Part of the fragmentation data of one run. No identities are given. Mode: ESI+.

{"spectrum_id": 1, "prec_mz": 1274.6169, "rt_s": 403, "x": [110.073, 120.078, 129.103, 136.075, 143.117, 189.122, 191.116, 284.124, 656.857, 684.859], "rel": [58, 100, 66, 63, 83, 54, 36, 49, 50, 38]}

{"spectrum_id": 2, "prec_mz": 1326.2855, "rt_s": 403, "x": [102.055, 110.068, 120.080, 129.102, 132.103, 136.074, 157.132, 183.148, 284.120, 875.464], "rel": [31, 32, 100, 41, 33, 36, 32, 41, 48, 43]}

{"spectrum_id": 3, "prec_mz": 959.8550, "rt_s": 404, "x": [110.074, 120.083, 129.105, 136.077, 159.095, 183.152, 186.092, 201.128, 229.124, 812.447], "rel": [41, 63, 100, 51, 68, 32, 22, 26, 23, 29]}

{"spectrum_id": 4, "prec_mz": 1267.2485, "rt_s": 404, "x": [110.073, 120.082, 129.103, 132.105, 136.077, 189.125, 201.131, 226.157, 284.128, 684.634], "rel": [44, 100, 83, 48, 62, 45, 32, 39, 58, 43]}

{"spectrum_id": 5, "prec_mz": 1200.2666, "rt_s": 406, "x": [110.074, 120.083, 129.106, 130.065, 136.077, 159.095, 171.116, 189.128, 266.167, 284.129], "rel": [48, 68, 100, 27, 63, 30, 27, 44, 30, 63]}

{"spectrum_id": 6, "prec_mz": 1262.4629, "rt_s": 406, "x": [102.057, 110.074, 129.102, 136.079, 141.103, 155.120, 169.102, 185.167, 203.108, 284.131], "rel": [47, 52, 100, 70, 51, 47, 48, 51, 60, 52]}

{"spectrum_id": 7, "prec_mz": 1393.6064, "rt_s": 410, "x": [120.082, 129.101, 132.100, 136.073, 143.114, 191.119, 211.143, 284.124, 628.352, 656.581], "rel": [84, 92, 100, 53, 39, 39, 44, 42, 39, 47]}

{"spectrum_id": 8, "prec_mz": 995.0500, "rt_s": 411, "x": [110.070, 120.080, 129.100, 136.075, 166.061, 213.087, 215.139, 237.131, 284.124, 350.220], "rel": [77, 62, 100, 38, 35, 26, 25, 67, 31, 26]}

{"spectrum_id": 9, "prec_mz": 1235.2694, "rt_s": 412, "x": [110.072, 120.080, 129.102, 136.074, 189.125, 200.106, 231.097, 284.123, 631.578, 685.110], "rel": [51, 66, 100, 51, 51, 48, 37, 41, 39, 41]}

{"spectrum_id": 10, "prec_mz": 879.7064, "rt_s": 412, "x": [110.071, 116.068, 120.081, 129.102, 136.074, 185.165, 209.102, 240.135, 350.219, 655.333], "rel": [100, 25, 70, 92, 35, 23, 20, 22, 24, 23]}

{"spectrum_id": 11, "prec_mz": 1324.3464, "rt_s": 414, "x": [110.071, 120.079, 129.101, 136.075, 185.166, 237.134, 244.096, 284.124, 628.067, 875.475], "rel": [59, 88, 48, 100, 37, 39, 39, 62, 37, 47]}

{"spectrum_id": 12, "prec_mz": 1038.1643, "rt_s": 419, "x": [104.052, 120.079, 129.101, 159.092, 245.094, 344.165, 347.227, 413.180, 458.260, 1038.166], "rel": [60, 75, 69, 46, 100, 40, 30, 41, 29, 48]}

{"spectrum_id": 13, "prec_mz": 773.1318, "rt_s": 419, "x": [104.051, 110.070, 120.081, 129.101, 159.091, 215.139, 233.165, 244.091, 245.095, 277.115], "rel": [37, 39, 100, 52, 37, 24, 24, 34, 34, 24]}

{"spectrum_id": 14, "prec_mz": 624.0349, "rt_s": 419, "x": [331.953, 393.969, 455.987, 475.992, 477.988, 540.006, 558.016, 622.030, 624.032], "rel": [2, 3, 2, 2, 5, 12, 4, 100, 2]}

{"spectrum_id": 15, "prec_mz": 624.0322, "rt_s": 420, "x": [393.970, 455.988, 475.993, 477.988, 540.005, 558.015, 622.030, 624.033], "rel": [4, 3, 3, 5, 11, 4, 100, 2]}

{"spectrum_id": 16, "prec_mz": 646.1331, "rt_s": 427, "x": [102.068, 130.127, 133.085, 185.125, 209.101, 381.193, 587.122, 588.118, 644.126, 646.131], "rel": [13, 14, 14, 15, 14, 18, 67, 25, 24, 100]}

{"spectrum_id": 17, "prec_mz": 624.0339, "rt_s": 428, "x": [331.954, 393.970, 413.976, 455.987, 475.993, 477.989, 540.005, 558.015, 622.029, 624.033], "rel": [2, 4, 2, 2, 3, 5, 12, 6, 100, 3]}

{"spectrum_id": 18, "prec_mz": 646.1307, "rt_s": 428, "x": [133.085, 141.102, 183.145, 327.231, 587.120, 588.121, 589.128, 644.009, 644.135, 646.132], "rel": [12, 10, 10, 10, 30, 13, 11, 10, 10, 100]}

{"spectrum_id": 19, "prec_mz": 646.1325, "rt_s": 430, "x": [131.081, 235.132, 295.130, 410.183, 475.987, 587.111, 588.122, 589.126, 644.008, 646.130], "rel": [13, 9, 12, 9, 10, 28, 14, 9, 20, 100]}

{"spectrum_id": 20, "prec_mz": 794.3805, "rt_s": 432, "x": [110.071, 120.080, 129.101, 183.148, 185.124, 185.164, 213.084, 226.117, 227.102, 387.187], "rel": [87, 81, 100, 49, 39, 48, 51, 49, 41, 41]}

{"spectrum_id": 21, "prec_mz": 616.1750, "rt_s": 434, "x": [498.150, 499.153, 543.145, 555.164, 556.170, 557.162, 558.165, 559.167, 614.179, 616.176], "rel": [3, 2, 1, 2, 1, 39, 13, 3, 6, 100]}

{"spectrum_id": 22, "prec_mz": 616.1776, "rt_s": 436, "x": [498.148, 555.166, 557.163, 558.166, 559.168, 614.180, 616.177], "rel": [3, 2, 47, 14, 3, 5, 100]}

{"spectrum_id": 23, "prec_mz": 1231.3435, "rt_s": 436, "x": [498.150, 571.177, 572.182, 597.157, 613.172, 615.167, 616.171, 617.175, 1229.346, 1231.345], "rel": [4, 21, 11, 6, 9, 100, 57, 15, 6, 31]}

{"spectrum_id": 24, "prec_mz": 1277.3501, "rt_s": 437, "x": [571.177, 572.179, 613.172, 615.167, 616.171, 617.176, 1229.352, 1231.345, 1232.347, 1233.348], "rel": [24, 9, 8, 100, 53, 18, 8, 60, 41, 20]}

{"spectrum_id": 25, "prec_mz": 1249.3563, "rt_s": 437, "x": [571.181, 613.168, 614.175, 615.168, 616.174, 617.176, 1229.341, 1231.347, 1232.345, 1233.347], "rel": [17, 8, 12, 100, 82, 24, 7, 47, 35, 21]}

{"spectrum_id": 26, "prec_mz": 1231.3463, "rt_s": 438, "x": [498.147, 571.178, 572.181, 597.157, 613.173, 615.168, 616.172, 617.175, 1229.351, 1231.346], "rel": [5, 26, 9, 4, 5, 100, 57, 14, 5, 31]}

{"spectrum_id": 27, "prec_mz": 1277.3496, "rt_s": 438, "x": [498.146, 571.178, 572.179, 614.174, 615.167, 616.171, 617.177, 1231.344, 1232.348, 1233.351], "rel": [6, 25, 12, 6, 100, 61, 19, 50, 60, 16]}

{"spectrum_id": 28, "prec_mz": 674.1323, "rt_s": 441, "x": [521.136, 557.168, 558.166, 614.177, 616.174, 617.179, 618.182, 638.163, 656.166, 657.167], "rel": [23, 28, 16, 16, 100, 41, 16, 17, 23, 16]}

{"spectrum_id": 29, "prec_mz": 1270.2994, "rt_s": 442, "x": [110.072, 120.080, 129.102, 136.074, 231.098, 300.154, 475.246, 616.173, 616.255, 617.175], "rel": [21, 30, 30, 27, 21, 18, 18, 100, 19, 61]}

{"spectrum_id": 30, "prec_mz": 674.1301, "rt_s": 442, "x": [120.079, 521.136, 557.163, 594.167, 616.174, 617.178, 618.178, 638.156, 656.169, 657.162], "rel": [11, 21, 18, 17, 100, 30, 13, 10, 21, 10]}

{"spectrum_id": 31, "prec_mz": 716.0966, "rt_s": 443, "x": [110.068, 120.078, 129.102, 130.066, 130.104, 136.073, 185.092, 261.111, 616.174, 617.173], "rel": [38, 26, 29, 31, 32, 44, 29, 25, 100, 25]}

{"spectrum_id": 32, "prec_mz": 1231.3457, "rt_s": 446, "x": [110.072, 120.079, 129.102, 136.075, 237.132, 571.176, 572.178, 615.169, 616.168, 1231.345], "rel": [25, 30, 46, 20, 24, 47, 21, 100, 67, 32]}

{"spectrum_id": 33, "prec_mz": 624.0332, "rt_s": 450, "x": [393.970, 413.975, 415.972, 455.985, 475.993, 477.989, 540.006, 558.015, 622.029, 624.031], "rel": [3, 3, 2, 3, 4, 5, 13, 5, 100, 2]}

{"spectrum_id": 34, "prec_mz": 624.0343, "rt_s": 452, "x": [331.953, 351.959, 393.971, 455.985, 475.994, 477.989, 540.005, 558.016, 622.029, 624.031], "rel": [2, 2, 3, 3, 3, 6, 12, 4, 100, 2]}

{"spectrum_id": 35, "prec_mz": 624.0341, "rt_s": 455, "x": [393.969, 413.975, 455.986, 475.992, 477.989, 540.006, 558.015, 622.029, 624.030], "rel": [3, 3, 3, 3, 5, 12, 5, 100, 3]}

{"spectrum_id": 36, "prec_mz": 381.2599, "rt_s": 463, "x": [141.922, 145.988, 149.942, 171.062, 173.076, 231.029, 243.115, 269.940, 341.256, 381.260], "rel": [3, 3, 3, 43, 14, 3, 3, 3, 3, 100]}

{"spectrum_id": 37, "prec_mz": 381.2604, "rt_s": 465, "x": [131.090, 159.120, 164.012, 171.062, 173.079, 214.956, 240.907, 299.152, 317.977, 381.261], "rel": [7, 7, 8, 52, 11, 8, 8, 7, 7, 100]}

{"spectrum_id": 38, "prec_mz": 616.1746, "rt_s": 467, "x": [97.078, 385.174, 496.065, 555.166, 557.164, 557.256, 558.163, 559.175, 614.186, 616.176], "rel": [5, 4, 4, 5, 46, 7, 15, 4, 6, 100]}

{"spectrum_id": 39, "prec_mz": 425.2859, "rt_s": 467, "x": [116.972, 180.046, 215.088, 217.102, 218.111, 313.199, 319.240, 332.222, 338.326, 425.286], "rel": [10, 11, 71, 18, 21, 17, 10, 11, 11, 100]}

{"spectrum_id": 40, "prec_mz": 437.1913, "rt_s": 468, "x": [154.983, 172.123, 184.963, 206.027, 217.898, 299.104, 303.116, 350.875, 353.199, 437.193], "rel": [3, 3, 3, 3, 3, 3, 4, 3, 3, 100]}

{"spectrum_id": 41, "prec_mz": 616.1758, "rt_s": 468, "x": [379.062, 437.194, 478.450, 543.138, 555.163, 556.183, 557.160, 558.164, 614.177, 616.177], "rel": [5, 8, 5, 4, 8, 7, 46, 13, 12, 100]}

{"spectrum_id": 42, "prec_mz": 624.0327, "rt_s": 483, "x": [393.969, 413.976, 415.972, 455.985, 475.993, 477.988, 540.004, 558.014, 622.029, 624.030], "rel": [4, 2, 3, 2, 3, 5, 12, 4, 100, 3]}

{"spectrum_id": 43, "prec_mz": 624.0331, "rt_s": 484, "x": [393.969, 415.970, 455.988, 475.993, 477.990, 540.005, 558.016, 622.029, 624.032], "rel": [4, 2, 2, 3, 6, 14, 5, 100, 3]}

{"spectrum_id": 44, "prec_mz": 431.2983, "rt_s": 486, "x": [103.054, 133.064, 135.120, 163.013, 180.180, 206.021, 236.968, 337.201, 396.907, 431.297], "rel": [8, 8, 8, 8, 11, 8, 9, 14, 9, 100]}

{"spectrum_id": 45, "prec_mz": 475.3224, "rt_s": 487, "x": [159.073, 191.057, 227.943, 234.009, 253.979, 256.943, 280.972, 284.123, 313.200, 475.323], "rel": [6, 7, 6, 7, 6, 6, 7, 7, 7, 100]}

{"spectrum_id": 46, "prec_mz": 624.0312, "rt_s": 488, "x": [331.953, 393.970, 413.975, 455.985, 475.994, 477.988, 540.006, 558.015, 622.029], "rel": [2, 3, 3, 3, 3, 4, 13, 4, 100]}

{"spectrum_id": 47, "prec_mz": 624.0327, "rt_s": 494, "x": [393.969, 415.971, 455.986, 475.992, 477.988, 540.006, 558.016, 622.029, 624.032], "rel": [3, 2, 3, 3, 5, 14, 4, 100, 2]}

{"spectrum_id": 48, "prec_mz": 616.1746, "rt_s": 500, "x": [179.013, 283.016, 285.787, 337.269, 429.862, 557.165, 558.165, 598.190, 613.342, 616.172], "rel": [12, 26, 12, 26, 12, 40, 12, 12, 15, 100]}

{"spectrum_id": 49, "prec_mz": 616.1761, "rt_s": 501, "x": [225.004, 233.784, 275.039, 303.156, 337.276, 361.229, 373.237, 557.166, 558.161, 616.175], "rel": [14, 14, 13, 17, 31, 16, 26, 84, 38, 100]}

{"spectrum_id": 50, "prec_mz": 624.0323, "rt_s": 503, "x": [393.970, 413.976, 415.972, 455.987, 475.993, 477.989, 540.006, 558.014, 622.029, 624.033], "rel": [3, 2, 2, 3, 2, 5, 12, 4, 100, 3]}

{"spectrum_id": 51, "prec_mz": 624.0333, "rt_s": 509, "x": [393.969, 415.972, 455.986, 475.992, 477.989, 540.005, 558.015, 622.029, 624.033], "rel": [4, 2, 3, 3, 4, 12, 4, 100, 2]}

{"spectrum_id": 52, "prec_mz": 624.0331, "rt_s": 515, "x": [393.970, 415.972, 455.987, 475.993, 477.989, 540.005, 558.016, 621.417, 622.029, 624.032], "rel": [3, 2, 2, 3, 4, 12, 5, 2, 100, 3]}

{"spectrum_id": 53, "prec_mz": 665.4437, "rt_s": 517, "x": [120.080, 313.235, 347.210, 355.160, 487.216, 489.706, 558.014, 622.029, 623.030, 665.441], "rel": [8, 8, 9, 13, 16, 8, 11, 55, 12, 100]}

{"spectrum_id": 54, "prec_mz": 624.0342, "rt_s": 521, "x": [393.971, 413.975, 415.971, 455.987, 475.993, 477.989, 540.005, 558.015, 622.029, 624.032], "rel": [3, 2, 2, 3, 3, 5, 11, 3, 100, 2]}

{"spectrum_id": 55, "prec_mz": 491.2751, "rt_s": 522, "x": [104.106, 124.997, 145.080, 184.073, 337.278, 367.095, 385.112, 421.128, 426.146, 444.149], "rel": [22, 9, 9, 100, 12, 10, 12, 13, 16, 10]}

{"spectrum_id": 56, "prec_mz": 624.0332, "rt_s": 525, "x": [331.952, 393.970, 415.972, 455.985, 475.992, 477.989, 540.005, 558.016, 622.029, 624.035], "rel": [2, 3, 2, 3, 3, 5, 11, 4, 100, 2]}

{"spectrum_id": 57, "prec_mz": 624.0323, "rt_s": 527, "x": [393.971, 413.976, 415.972, 455.988, 475.993, 477.990, 540.005, 558.016, 622.030, 624.033], "rel": [3, 3, 3, 3, 3, 5, 13, 4, 100, 2]}

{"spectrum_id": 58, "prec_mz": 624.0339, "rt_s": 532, "x": [331.953, 393.969, 455.988, 475.992, 477.989, 540.006, 541.008, 558.016, 622.029, 624.031], "rel": [2, 3, 2, 3, 5, 11, 2, 4, 100, 2]}

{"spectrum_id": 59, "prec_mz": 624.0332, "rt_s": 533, "x": [393.972, 413.974, 455.987, 475.992, 477.989, 540.005, 558.016, 622.030, 624.032], "rel": [3, 3, 3, 2, 5, 12, 5, 100, 2]}

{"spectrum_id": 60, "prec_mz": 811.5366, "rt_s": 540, "x": [120.081, 130.107, 174.095, 184.072, 275.162, 375.776, 438.240, 627.521, 791.382, 811.535], "rel": [17, 10, 8, 26, 8, 9, 8, 8, 11, 100]}

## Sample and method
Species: Homo sapiens
MS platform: maXis
Sample: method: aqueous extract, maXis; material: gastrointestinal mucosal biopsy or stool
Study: Human dataset
